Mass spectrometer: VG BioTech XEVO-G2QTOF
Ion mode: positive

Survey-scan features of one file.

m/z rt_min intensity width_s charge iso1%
236.146 12.45 3.3e2 1 - -
226.176 12.45 2.8e2 1 - -
536.164 12.45 7.6e2 2 1 50
104.108 12.45 4.9e2 1 - -
365.169 12.45 3.8e2 1 - -
559.095 12.46 6.7e2 4 - -
558.106 12.46 7.2e2 2 - -
569.363 12.46 3.4e2 2 - -
171.145 12.48 4.8e2 3 - -
225.165 12.48 3.7e2 2 - -
917.700 12.49 3.3e2 4 - -
557.079 12.49 5.7e2 1 - -
335.199 12.49 4.8e2 1 - -
351.196 12.49 3.3e2 2 - -
254.151 12.50 4.8e2 1 - -
245.114 12.50 7.5e2 3 - -
225.168 12.50 7.1e2 5 - -
536.155 12.50 3.4e2 1 - -
234.961 12.50 4.6e2 1 - -
236.148 12.50 2.9e2 1 - -
254.157 12.51 4.8e2 2 - -
353.210 12.51 3.1e2 1 - -
559.095 12.51 5.3e2 1 - -
144.985 12.52 6.3e2 1 - -
236.963 12.52 5.3e2 5 - -
354.409 12.52 4.0e2 1 - -
365.166 12.52 3.9e2 1 - -
351.193 12.52 3.5e2 2 - -
245.117 12.52 7.4e2 3 - -
536.163 12.52 3.8e2 1 - -
363.156 12.53 3.0e2 3 - -
335.196 12.53 4.6e2 2 1 28
367.185 12.53 3.8e2 2 - -
234.960 12.53 6.0e2 3 - -
254.152 12.53 3.6e2 2 - -
917.698 12.53 3.6e2 1 - -
236.969 12.54 5.0e2 1 - -
170.097 12.55 3.4e2 2 - -
536.152 12.55 3.1e2 0 - -
351.191 12.55 6.2e2 1 - -
349.176 12.55 6.0e2 2 - -
234.969 12.55 4.5e2 1 - -
236.144 12.55 4.2e2 2 - -
171.149 12.55 5.7e2 4 - -
367.192 12.55 3.5e2 1 - -
254.155 12.55 4.0e2 1 1 27
335.201 12.55 3.9e2 1 - -
225.164 12.56 3.2e2 1 1 25
236.960 12.56 4.5e2 2 - -
171.145 12.56 3.7e2 0 - -
233.077 12.56 3.0e2 0 - -
335.196 12.56 5.2e2 1 - -
557.078 12.56 2.9e2 1 - -
171.150 12.57 6.4e2 1 - -
917.696 12.57 3.9e2 1 - -
235.184 12.57 3.2e2 1 - -
245.115 12.57 7.8e2 3 - -
104.105 12.57 5.8e2 1 - -
130.159 12.58 7.5e2 5 - -
367.187 12.58 3.4e2 2 - -
128.109 12.59 5.2e2 1 - -
200.165 12.59 3.8e2 1 - -
240.158 12.59 3.1e2 1 - -
202.181 12.59 3.6e2 2 - -
335.202 12.59 4.4e2 1 - -
254.154 12.60 5.9e2 3 - -
236.143 12.60 4.4e2 1 - -
367.193 12.60 3.5e2 1 - -
182.188 12.60 3.3e2 1 - -
236.962 12.60 7.1e2 0 - -
236.139 12.60 4.6e2 3 - -
153.141 12.61 5.0e2 1 - -
240.161 12.61 3.5e2 3 - -
349.177 12.62 6.7e2 5 - -
225.168 12.62 5.8e2 7 - -
351.194 12.62 4.5e2 4 - -
335.202 12.63 5.6e2 2 - -
225.163 12.63 4.5e2 1 - -
236.146 12.63 4.1e2 2 - -
335.188 12.64 3.8e2 1 - -
367.182 12.64 3.3e2 1 - -
245.114 12.64 6.7e2 4 - -
254.154 12.64 4.2e2 2 - -
251.185 12.64 2.9e2 0 - -
917.693 12.65 3.0e2 1 - -
236.962 12.65 5.8e2 3 - -
367.178 12.65 2.9e2 1 - -
202.177 12.66 2.9e2 1 - -
335.195 12.67 4.2e2 1 - -
124.084 12.67 5.0e2 2 - -
111.020 12.67 3.2e2 1 - -
234.964 12.68 6.2e2 6 - -
236.142 12.68 4.2e2 2 - -
158.117 12.69 4.0e2 2 - -
353.210 12.69 3.9e2 1 - -
367.185 12.69 3.7e2 2 - -
335.195 12.69 5.2e2 1 - -
236.961 12.70 5.7e2 2 - -
335.201 12.70 4.6e2 1 - -
254.151 12.70 4.2e2 3 - -
143.125 12.70 3.0e2 2 - -
353.205 12.70 3.1e2 1 - -
351.195 12.70 4.2e2 1 - -
367.196 12.70 3.3e2 3 - -
130.157 12.70 3.0e2 1 - -
289.138 12.71 4.1e2 1 - -
233.076 12.71 2.9e2 3 - -
225.164 12.72 3.2e2 2 - -
236.964 12.72 5.4e2 2 - -
289.141 12.72 5.1e2 1 - -
351.190 12.72 3.9e2 2 - -
349.176 12.72 4.9e2 2 1 26
365.173 12.72 3.8e2 1 - -
254.156 12.72 2.9e2 1 - -
335.196 12.73 3.3e2 1 - -
104.110 12.73 2.9e2 1 - -
234.962 12.74 7.0e2 2 - -
236.141 12.74 3.0e2 1 - -
158.114 12.74 2.9e2 1 - -
365.168 12.75 5.9e2 1 - -
349.176 12.76 4.9e2 1 - -
146.980 12.76 6.6e2 4 - -
335.198 12.76 4.9e2 1 - -
289.141 12.77 6.1e2 2 - -
112.086 12.77 4.0e2 4 - -
158.117 12.77 7.6e2 1 - -
366.113 12.77 4.8e2 1 - -
382.923 12.77 4.5e2 2 - -
118.088 12.77 3.8e2 1 - -
172.983 12.77 3.6e2 0 - -
125.081 12.77 3.2e2 1 - -
182.022 12.77 7.7e2 1 - -
365.158 12.77 6.5e2 1 - -
438.048 12.77 5.2e2 1 - -
425.157 12.77 4.9e2 1 - -
321.129 12.77 4.4e2 1 - -
392.039 12.77 4.2e2 1 - -
463.154 12.77 4.2e2 1 - -
132.137 12.77 2.8e2 1 - -
411.097 12.77 7.7e2 1 - -
132.530 12.77 7.6e2 2 - -
226.012 12.77 6.6e2 0 - -
138.055 12.77 6.5e2 1 - -
121.064 12.77 6.2e2 1 - -
393.048 12.77 5.7e2 1 - -
355.929 12.77 5.7e2 1 1 23
250.130 12.77 5.5e2 1 - -
343.928 12.77 5.1e2 1 - -
116.071 12.77 4.3e2 1 - -
95.044 12.77 4.1e2 1 - -
438.054 12.77 4.1e2 1 - -
127.967 12.77 4.0e2 1 - -
268.949 12.77 3.7e2 1 - -
94.546 12.77 3.6e2 2 - -
145.981 12.77 3.5e2 1 - -
259.935 12.77 3.5e2 1 - -
335.070 12.77 3.4e2 1 - -
409.178 12.78 7.7e2 1 - -
441.118 12.78 6.5e2 1 - -
393.054 12.78 5.6e2 1 - -
153.958 12.78 4.3e2 1 - -
165.989 12.78 4.3e2 1 - -
180.000 12.78 4.3e2 1 - -
91.010 12.78 4.0e2 1 - -
411.110 12.78 3.8e2 1 - -
132.102 12.78 2.9e2 1 - -
176.009 12.78 7.0e2 1 - -
221.995 12.78 4.7e2 1 - -
309.013 12.78 3.4e2 1 - -
275.992 12.78 3.2e2 1 - -
304.889 12.78 3.1e2 2 - -
200.026 12.78 7.2e2 1 - -
145.049 12.78 6.6e2 1 - -
313.912 12.78 6.0e2 1 - -
290.055 12.78 3.6e2 1 - -
399.046 12.78 5.6e2 1 - -
382.929 12.78 5.4e2 1 1 37
236.991 12.78 5.1e2 1 - -
241.053 12.78 3.8e2 1 - -
449.110 12.78 3.6e2 2 - -
314.907 12.78 3.6e2 1 - -
224.981 12.78 3.5e2 1 - -
160.024 12.79 5.5e2 1 - -
147.075 12.79 3.9e2 2 - -
447.043 12.79 6.5e2 1 - -
257.939 12.79 5.4e2 1 - -
85.028 12.79 4.1e2 1 - -
138.975 12.79 4.1e2 2 - -
201.018 12.79 4.0e2 1 - -
125.976 12.79 3.5e2 1 - -
226.005 12.79 3.4e2 1 - -
648.215 12.79 3.2e2 1 - -
110.522 12.79 3.0e2 2 - -
91.006 12.79 6.8e2 1 - -
174.953 12.79 4.2e2 1 - -
341.904 12.79 3.7e2 1 - -
109.521 12.79 7.4e2 1 - -
153.959 12.79 6.1e2 2 - -
190.981 12.79 5.8e2 2 - -
226.011 12.79 4.0e2 1 - -
100.510 12.79 3.4e2 2 - -
98.962 12.79 4.2e2 2 - -
332.919 12.79 4.0e2 1 - -
110.520 12.79 3.5e2 1 - -
93.503 12.79 3.3e2 2 - -
117.962 12.79 3.3e2 1 - -
289.974 12.79 3.1e2 1 - -
274.901 12.79 3.0e2 1 - -
138.993 12.79 2.9e2 2 - -
92.503 12.80 5.8e2 1 - -
89.007 12.80 4.2e2 1 - -
92.006 12.80 3.8e2 1 - -
138.980 12.80 3.6e2 1 - -
336.913 12.80 3.0e2 1 - -
211.000 12.80 2.9e2 2 - -
99.969 12.80 6.6e2 1 - -
183.962 12.80 5.3e2 1 - -
231.971 12.80 5.3e2 1 - -
169.973 12.80 4.4e2 1 - -
113.518 12.80 4.0e2 3 - -
289.890 12.80 3.5e2 2 - -
160.986 12.80 3.5e2 1 - -
101.964 12.80 3.2e2 1 - -
136.060 12.80 3.1e2 3 - -
132.532 12.80 7.8e2 2 - -
99.512 12.80 6.6e2 3 - -
92.004 12.80 5.0e2 2 - -
147.953 12.80 4.0e2 1 - -
125.972 12.80 3.6e2 2 - -
315.932 12.80 3.4e2 2 - -
183.983 12.80 3.0e2 1 - -
180.007 12.80 5.7e2 1 - -
92.500 12.80 4.9e2 1 - -
202.998 12.80 3.6e2 2 - -
231.980 12.80 3.4e2 1 - -
196.993 12.80 3.2e2 3 - -
153.994 12.80 3.0e2 1 - -
91.007 12.80 7.2e2 1 - -
125.986 12.80 6.9e2 2 - -
148.059 12.80 5.2e2 1 - -
293.887 12.80 4.9e2 1 - -
140.974 12.80 3.3e2 1 - -
252.464 12.80 3.2e2 1 - -
102.034 12.81 6.7e2 2 - -
174.957 12.81 6.6e2 3 - -
289.981 12.81 5.9e2 2 - -
117.959 12.81 4.9e2 1 - -
160.027 12.81 2.8e2 0 - -
176.953 12.81 6.6e2 2 1 13
140.958 12.81 5.5e2 1 - -
203.972 12.81 6.9e2 2 - -
183.989 12.81 4.1e2 1 - -
138.979 12.81 3.7e2 1 - -
286.907 12.81 3.1e2 1 - -
203.964 12.81 2.9e2 1 - -
154.990 12.81 5.8e2 1 - -
186.956 12.81 3.9e2 1 - -
256.916 12.82 6.8e2 3 - -
81.521 12.82 3.1e2 2 - -
302.900 12.82 3.2e2 1 - -
154.963 12.82 5.5e2 1 - -
185.994 12.83 4.7e2 1 - -
224.986 12.83 3.9e2 2 - -
251.136 12.83 4.0e2 1 - -
174.960 12.83 3.6e2 1 - -
354.933 12.83 3.1e2 1 - -
125.989 12.83 3.0e2 1 - -
258.913 12.83 3.5e2 1 - -
130.963 12.83 3.0e2 1 - -
169.981 12.83 3.0e2 1 - -
160.983 12.83 5.1e2 1 - -
186.958 12.85 3.6e2 1 - -
179.999 12.85 3.3e2 2 - -
125.962 12.85 3.2e2 1 - -
143.961 12.85 4.9e2 1 - -
224.990 12.86 3.2e2 2 - -
144.980 12.86 3.4e2 1 - -
188.980 12.86 3.4e2 1 - -
140.953 12.87 5.9e2 1 - -
113.964 12.87 5.4e2 1 - -
130.967 12.87 4.2e2 3 - -
242.979 12.87 3.2e2 3 - -
108.961 12.87 3.1e2 1 - -
179.993 12.87 2.9e2 1 - -
171.996 12.87 2.8e2 1 - -
165.978 12.87 3.5e2 1 - -
199.988 12.87 3.0e2 1 - -
125.965 12.87 3.4e2 4 - -
224.988 12.88 4.0e2 1 - -
110.520 12.88 3.5e2 2 - -
89.509 12.88 2.8e2 1 - -
186.983 12.88 6.9e2 1 - -
282.912 12.88 3.8e2 1 - -
108.963 12.88 2.8e2 1 - -
158.005 12.88 3.4e2 1 - -
130.007 12.88 2.8e2 1 - -
110.522 12.89 3.0e2 3 - -
182.958 12.89 6.8e2 1 - -
256.917 12.89 6.3e2 1 - -
144.985 12.89 3.0e2 1 - -
154.964 12.90 4.3e2 2 - -
176.950 12.90 3.6e2 1 - -
174.960 12.90 6.3e2 1 - -
130.965 12.90 3.9e2 2 - -
144.982 12.90 4.2e2 1 - -
283.909 12.90 3.2e2 1 - -
284.912 12.91 4.8e2 2 1 28
253.911 12.91 4.0e2 1 - -
354.834 12.91 3.2e2 1 - -
243.883 12.91 2.9e2 1 - -
201.976 12.91 5.2e2 1 - -
243.886 12.91 2.9e2 2 - -
199.977 12.92 4.1e2 1 - -
353.831 12.92 3.6e2 1 - -
341.813 12.92 3.5e2 1 - -
356.843 12.92 3.3e2 1 - -
146.981 12.92 2.9e2 3 - -
313.815 12.92 3.0e2 2 - -
354.847 12.92 3.3e2 1 - -
341.809 12.92 4.7e2 2 - -
258.888 12.92 5.1e2 1 - -
255.919 12.92 4.0e2 1 - -
90.508 12.92 3.7e2 1 - -
168.001 12.93 4.6e2 1 - -
139.988 12.93 6.9e2 6 - -
144.982 12.93 4.7e2 6 - -
171.991 12.93 3.7e2 1 - -
178.993 12.93 3.1e2 1 - -
156.990 12.94 4.3e2 1 - -
167.997 12.94 5.0e2 2 - -
112.520 12.94 2.9e2 1 - -
125.964 12.94 3.3e2 1 - -
258.883 12.94 2.9e2 1 - -
144.984 12.95 4.1e2 2 - -
158.003 12.95 3.6e2 6 - -
242.986 12.95 3.5e2 1 - -
140.951 12.95 3.2e2 4 - -
223.991 12.95 6.7e2 1 - -
169.967 12.95 5.4e2 1 - -
167.997 12.96 5.1e2 1 - -
178.989 12.96 3.4e2 3 - -
127.969 12.96 3.4e2 1 - -
141.981 12.96 3.5e2 3 - -
199.987 12.97 3.5e2 2 - -
223.985 12.97 4.6e2 3 - -
171.996 12.97 6.8e2 1 - -
111.521 12.97 4.3e2 6 - -
149.992 12.97 3.5e2 1 - -
242.881 12.97 3.9e2 2 - -
186.982 12.98 4.4e2 5 - -
181.977 12.98 2.9e2 3 - -
213.887 12.98 3.3e2 2 - -
98.512 13.00 7.3e2 2 - -
282.913 13.00 5.4e2 3 - -
183.990 13.00 3.0e2 3 - -
169.965 13.01 5.7e2 3 2 24
202.950 13.01 5.4e2 5 - -
143.960 13.01 3.2e2 4 - -
159.966 13.01 3.8e2 2 - -
139.964 13.02 3.8e2 1 - -
142.961 13.02 3.0e2 3 - -
140.996 13.02 3.8e2 1 - -
109.022 13.02 3.3e2 4 - -
154.966 13.02 4.9e2 8 - -
90.504 13.02 3.9e2 1 - -
142.959 13.02 3.2e2 2 - -
199.986 13.03 5.2e2 1 - -
159.965 13.03 5.1e2 3 - -
128.970 13.03 2.8e2 1 - -
169.963 13.04 3.3e2 3 - -
167.998 13.04 3.3e2 2 - -
193.931 13.04 2.8e2 1 - -
90.007 13.04 2.8e2 1 - -
182.961 13.04 5.3e2 1 - -
282.910 13.04 4.6e2 2 - -
111.984 13.04 4.1e2 2 - -
180.993 13.04 3.7e2 1 - -
183.987 13.05 4.4e2 4 - -
186.979 13.05 3.2e2 1 - -
115.965 13.05 3.2e2 1 - -
195.994 13.06 5.8e2 2 - -
139.964 13.06 3.8e2 2 - -
169.967 13.06 5.5e2 1 - -
149.987 13.06 3.3e2 3 - -
90.506 13.06 4.4e2 2 - -
165.982 13.07 3.7e2 2 - -
139.961 13.07 3.6e2 1 - -
182.961 13.07 6.1e2 1 - -
258.885 13.07 3.6e2 1 - -
202.952 13.08 5.9e2 2 - -
195.989 13.08 5.6e2 0 - -
156.965 13.08 5.4e2 5 - -
195.993 13.09 4.5e2 2 - -
142.957 13.09 3.4e2 1 - -
110.521 13.09 5.6e2 2 - -
147.970 13.09 3.0e2 1 - -
147.973 13.10 3.0e2 1 - -
156.969 13.10 4.1e2 2 - -
258.883 13.10 3.8e2 1 - -
202.948 13.10 5.1e2 1 - -
